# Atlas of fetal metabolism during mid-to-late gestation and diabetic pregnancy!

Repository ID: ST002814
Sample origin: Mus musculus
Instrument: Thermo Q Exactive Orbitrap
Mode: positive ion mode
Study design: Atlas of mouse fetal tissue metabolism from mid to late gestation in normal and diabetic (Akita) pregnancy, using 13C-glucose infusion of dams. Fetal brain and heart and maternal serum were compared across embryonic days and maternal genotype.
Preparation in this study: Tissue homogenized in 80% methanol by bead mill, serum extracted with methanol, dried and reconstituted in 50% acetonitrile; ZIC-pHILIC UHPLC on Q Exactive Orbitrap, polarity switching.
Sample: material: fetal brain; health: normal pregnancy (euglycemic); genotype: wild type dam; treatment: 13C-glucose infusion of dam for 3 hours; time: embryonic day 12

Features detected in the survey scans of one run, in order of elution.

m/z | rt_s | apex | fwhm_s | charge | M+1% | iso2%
143.0391 | 1030 | 1.5e5 | 271 | - | - | -
212.1768 | 1030 | 6.1e4 | 89 | - | - | -
274.9428 | 1030 | 1.7e4 | 212 | - | - | -
450.0086 | 1030 | 6.0e3 | 202 | - | - | -
268.1027 | 1030 | 4.2e3 | 38 | - | - | -
212.1392 | 1033 | 1.4e4 | 17 | - | - | -
202.0679 | 1033 | 1.3e4 | 271 | - | - | -
212.0776 | 1033 | 1.3e4 | 162 | - | - | -
118.1202 | 1033 | 7.8e3 | 249 | - | - | -
95.0397 | 1033 | 5.3e3 | 128 | - | - | -
222.9646 | 1033 | 4.8e3 | 28 | - | - | -
118.0904 | 1033 | 4.6e3 | 48 | - | - | -
154.0857 | 1033 | 4.5e3 | 38 | - | - | -
212.1172 | 1036 | 1.4e4 | 31 | - | - | -
215.9727 | 1036 | 8.9e3 | 159 | - | - | -
222.9455 | 1036 | 6.7e3 | 208 | - | - | -
124.0036 | 1036 | 4.8e3 | 65 | - | - | -
212.1141 | 1040 | 1.9e4 | 38 | - | - | -
199.9953 | 1040 | 1.4e4 | 187 | - | - | -
102.0130 | 1040 | 7.4e3 | 247 | - | - | -
536.8608 | 1040 | 7.2e3 | 170 | - | - | -
194.0975 | 1040 | 5.0e3 | 45 | - | - | -
462.8809 | 1040 | 4.4e3 | 28 | - | - | -
174.0756 | 1040 | 3.9e3 | 17 | - | - | -
296.9248 | 1043 | 3.2e4 | 131 | - | - | -
418.8913 | 1043 | 2.6e4 | 201 | 1 | 19 | -
374.9017 | 1043 | 2.6e4 | 215 | - | - | -
178.9680 | 1043 | 9.3e3 | 145 | - | - | -
538.8372 | 1043 | 7.6e3 | 135 | - | - | -
458.8838 | 1043 | 7.2e3 | 89 | - | - | -
335.1561 | 1043 | 6.5e3 | 247 | - | - | -
205.1176 | 1043 | 4.4e3 | 20 | - | - | -
219.9821 | 1047 | 3.4e4 | 216 | - | - | -
161.9982 | 1047 | 6.6e3 | 278 | - | - | -
240.9176 | 1047 | 6.2e3 | 45 | - | - | -
340.0273 | 1047 | 5.4e3 | 205 | - | - | -
226.1066 | 1047 | 4.4e3 | 27 | - | - | -
212.0596 | 1050 | 5.4e4 | 62 | - | - | -
120.9721 | 1050 | 4.7e4 | 302 | - | - | -
212.0115 | 1050 | 4.3e4 | 45 | - | - | -
212.1308 | 1050 | 3.6e4 | 20 | - | - | -
126.0523 | 1050 | 1.7e4 | 62 | - | - | -
422.8628 | 1050 | 1.5e4 | 62 | - | - | -
90.1109 | 1050 | 8.1e3 | 257 | - | - | -
356.0043 | 1050 | 7.7e3 | 233 | - | - | -
438.8385 | 1050 | 7.6e3 | 191 | - | - | -
118.0520 | 1050 | 6.0e3 | 58 | - | - | -
136.9494 | 1053 | 2.0e4 | 86 | - | - | -
437.8970 | 1053 | 6.6e3 | 187 | - | - | -
122.9696 | 1053 | 6.6e3 | 212 | - | - | -
261.9449 | 1053 | 6.1e3 | 230 | - | - | -
544.8023 | 1053 | 3.9e3 | 24 | - | - | -
162.9285 | 1057 | 3.6e4 | 223 | - | - | -
384.9036 | 1057 | 9.5e3 | 76 | - | - | -
190.9567 | 1057 | 4.8e3 | 28 | - | - | -
220.1321 | 1057 | 4.7e3 | 24 | - | - | -
143.0697 | 1057 | 4.2e3 | 24 | - | - | -
212.1048 | 1060 | 4.9e4 | 52 | - | - | -
212.1255 | 1060 | 4.7e4 | 17 | - | - | -
195.9821 | 1060 | 3.0e4 | 170 | - | - | -
340.9142 | 1060 | 2.2e4 | 97 | - | - | -
212.1206 | 1060 | 1.0e4 | 45 | - | - | -
378.8728 | 1060 | 1.0e4 | 52 | - | - | -
196.9662 | 1060 | 1.0e4 | 159 | - | - | -
215.0756 | 1060 | 7.3e3 | 288 | - | - | -
278.9268 | 1060 | 5.8e3 | 45 | - | - | -
271.2255 | 1060 | 5.4e3 | 34 | - | - | -
172.1690 | 1060 | 4.9e3 | 204 | - | - | -
140.9586 | 1060 | 4.9e3 | 62 | - | - | -
244.9015 | 1060 | 4.6e3 | 31 | - | - | -
118.0904 | 1060 | 4.5e3 | 28 | - | - | -
200.2003 | 1060 | 3.9e3 | 24 | - | - | -
203.9551 | 1064 | 3.2e4 | 282 | - | - | -
218.9478 | 1064 | 3.2e4 | 52 | - | - | -
362.8961 | 1064 | 1.8e4 | 45 | - | - | -
262.9371 | 1064 | 1.1e4 | 48 | - | - | -
524.8552 | 1064 | 9.3e3 | 38 | - | - | -
306.9271 | 1064 | 8.8e3 | 45 | - | - | -
218.8946 | 1064 | 8.5e3 | 117 | - | - | -
198.9611 | 1064 | 8.0e3 | 89 | - | - | -
260.9109 | 1064 | 7.6e3 | 45 | - | - | -
258.9275 | 1064 | 4.8e3 | 34 | - | - | -
141.1017 | 1064 | 4.6e3 | 20 | - | - | -
186.9434 | 1067 | 8.8e4 | 52 | 1 | 11 | 15
202.9210 | 1067 | 7.6e4 | 48 | - | - | -
406.8857 | 1067 | 1.9e4 | 41 | - | - | -
340.0397 | 1067 | 1.2e4 | 72 | - | - | -
264.9325 | 1067 | 7.6e3 | 38 | - | - | -
528.8270 | 1067 | 7.2e3 | 35 | - | - | -
462.8561 | 1067 | 7.1e3 | 52 | - | - | -
280.9100 | 1067 | 6.6e3 | 28 | - | - | -
146.9251 | 1067 | 6.2e3 | 41 | - | - | -
167.0463 | 1067 | 6.2e3 | 212 | - | - | -
266.9137 | 1067 | 6.0e3 | 31 | - | - | -
121.9728 | 1067 | 6.0e3 | 79 | - | - | -
284.8657 | 1067 | 5.0e3 | 27 | - | - | -
226.9355 | 1071 | 6.7e4 | 41 | 1 | 12 | 15
268.8921 | 1071 | 4.8e4 | 38 | - | - | -
212.1746 | 1071 | 4.6e4 | 24 | - | - | -
164.9295 | 1071 | 3.7e4 | 55 | - | - | -
296.0501 | 1071 | 1.6e4 | 79 | - | - | -
362.0215 | 1071 | 1.2e4 | 48 | - | - | -
328.9086 | 1071 | 1.2e4 | 28 | - | - | -
284.9190 | 1071 | 1.1e4 | 28 | - | - | -
384.8781 | 1071 | 7.4e3 | 24 | - | - | -
157.0854 | 1071 | 5.9e3 | 292 | - | - | -
608.8368 | 1071 | 5.2e3 | 17 | - | - | -
292.9068 | 1074 | 5.5e4 | 27 | 1 | 11 | 13
206.9426 | 1074 | 4.3e4 | 51 | - | - | -
358.8783 | 1074 | 3.5e4 | 24 | - | - | -
308.8845 | 1074 | 2.7e4 | 24 | - | - | -
398.8707 | 1074 | 2.7e4 | 21 | - | - | -
250.9319 | 1074 | 2.6e4 | 55 | - | - | -
226.9033 | 1074 | 1.5e4 | 31 | - | - | -
414.8480 | 1074 | 1.4e4 | 21 | - | - | -
186.9112 | 1074 | 1.4e4 | 41 | - | - | -
402.0140 | 1074 | 1.4e4 | 20 | - | - | -
312.8907 | 1074 | 1.1e4 | 28 | - | - | -
334.8722 | 1074 | 9.7e3 | 21 | - | - | -
266.8958 | 1074 | 9.6e3 | 20 | - | - | -
306.9008 | 1074 | 9.2e3 | 17 | - | - | -
424.0215 | 1074 | 8.9e3 | 28 | - | - | -
204.9219 | 1074 | 7.9e3 | 31 | - | - | -
450.8492 | 1074 | 6.6e3 | 17 | - | - | -
139.0289 | 1074 | 6.1e3 | 100 | - | - | -
396.8735 | 1074 | 5.3e3 | 17 | - | - | -
550.8085 | 1074 | 5.1e3 | 21 | - | - | -
158.1427 | 1074 | 4.7e3 | 24 | - | - | -
240.9295 | 1074 | 4.5e3 | 14 | - | - | -
112.0756 | 1074 | 4.3e3 | 96 | - | - | -
484.8931 | 1078 | 4.4e4 | 44 | - | - | -
312.9058 | 1078 | 2.4e4 | 30 | - | - | -
464.8424 | 1078 | 2.3e4 | 21 | - | - | -
374.8556 | 1078 | 1.8e4 | 24 | - | - | -
356.8956 | 1078 | 1.8e4 | 31 | - | - | -
530.8122 | 1078 | 1.5e4 | 17 | 1 | 40 | -
286.9269 | 1078 | 1.4e4 | 38 | - | - | -
546.7909 | 1078 | 8.3e3 | 17 | - | - | -
202.1545 | 1078 | 7.0e3 | 55 | - | - | -
506.8481 | 1078 | 6.9e3 | 24 | - | - | -
378.8776 | 1081 | 1.8e4 | 24 | - | - | -
444.8484 | 1081 | 1.3e4 | 27 | - | - | -
570.8077 | 1081 | 9.4e3 | 14 | - | - | -
440.8752 | 1081 | 7.6e3 | 72 | - | - | -
300.2005 | 1081 | 5.3e3 | 103 | - | - | -
159.1617 | 1084 | 6.7e3 | 48 | - | - | -
678.7828 | 1084 | 6.5e3 | 17 | - | - | -
612.8110 | 1084 | 5.0e3 | 21 | - | - | -
579.8626 | 1088 | 2.3e4 | 31 | - | - | -
665.8169 | 1088 | 1.2e4 | 24 | - | - | -
623.8269 | 1088 | 1.1e4 | 20 | - | - | -
537.8720 | 1088 | 7.7e3 | 27 | - | - | -
643.8353 | 1091 | 4.1e4 | 27 | - | - | -
142.0050 | 1091 | 4.0e4 | 65 | - | - | -
747.8265 | 1091 | 3.6e4 | 27 | - | - | -
552.8081 | 1091 | 2.6e4 | 34 | - | - | -
486.8363 | 1091 | 2.5e4 | 34 | - | - | -
946.7920 | 1091 | 2.1e4 | 27 | - | - | -
559.8535 | 1091 | 2.0e4 | 31 | - | - | -
696.8173 | 1091 | 1.8e4 | 27 | - | - | -
915.7915 | 1091 | 1.7e4 | 24 | - | - | -
168.9368 | 1091 | 1.7e4 | 24 | - | - | -
612.8352 | 1091 | 1.6e4 | 27 | - | - | -
636.7915 | 1091 | 1.4e4 | 31 | - | - | -
801.3104 | 1091 | 1.4e4 | 24 | 2 | 121 | -
664.3463 | 1091 | 1.3e4 | 21 | - | - | -
717.3278 | 1091 | 1.2e4 | 21 | - | - | -
675.3371 | 1091 | 1.2e4 | 27 | - | - | -
728.3179 | 1091 | 1.1e4 | 20 | - | - | -
539.8439 | 1091 | 9.8e3 | 13 | - | - | -
592.7992 | 1091 | 8.7e3 | 24 | - | - | -
804.7535 | 1091 | 8.6e3 | 24 | - | - | -
748.3277 | 1091 | 8.5e3 | 21 | - | - | -
833.7797 | 1091 | 8.3e3 | 20 | - | - | -
89.1076 | 1095 | 1.7e5 | 284 | - | - | -
800.8085 | 1095 | 1.2e5 | 27 | 1 | 14 | -
884.7907 | 1095 | 8.8e4 | 27 | 1 | 15 | -
446.8441 | 1095 | 7.3e4 | 34 | - | - | -
128.9686 | 1095 | 6.5e4 | 13 | - | - | -
758.8173 | 1095 | 6.0e4 | 27 | 1 | 12 | -
705.8355 | 1095 | 5.3e4 | 27 | - | - | -
842.7996 | 1095 | 4.8e4 | 27 | 1 | 20 | -
621.8536 | 1095 | 4.6e4 | 31 | - | - | -
676.8082 | 1095 | 4.6e4 | 34 | - | - | -
727.8173 | 1095 | 4.4e4 | 27 | - | - | -
926.7817 | 1095 | 4.4e4 | 27 | 1 | 22 | -
769.8085 | 1095 | 4.1e4 | 27 | - | - | -
592.8260 | 1095 | 4.1e4 | 34 | - | - | -
685.8263 | 1095 | 4.0e4 | 27 | - | - | -
789.8180 | 1095 | 3.9e4 | 27 | - | - | -
811.7994 | 1095 | 3.8e4 | 27 | - | - | -
72.0812 | 1095 | 3.8e4 | 277 | - | - | -
508.8445 | 1095 | 3.5e4 | 34 | - | - | -
590.8534 | 1095 | 3.5e4 | 31 | - | - | -
698.7905 | 1095 | 2.9e4 | 37 | - | - | -
614.8092 | 1095 | 2.6e4 | 37 | - | - | -
168.9690 | 1095 | 2.6e4 | 27 | - | - | -
873.8001 | 1095 | 2.3e4 | 24 | - | - | -
862.8089 | 1095 | 2.2e4 | 31 | - | - | -
979.7633 | 1095 | 2.2e4 | 27 | - | - | -
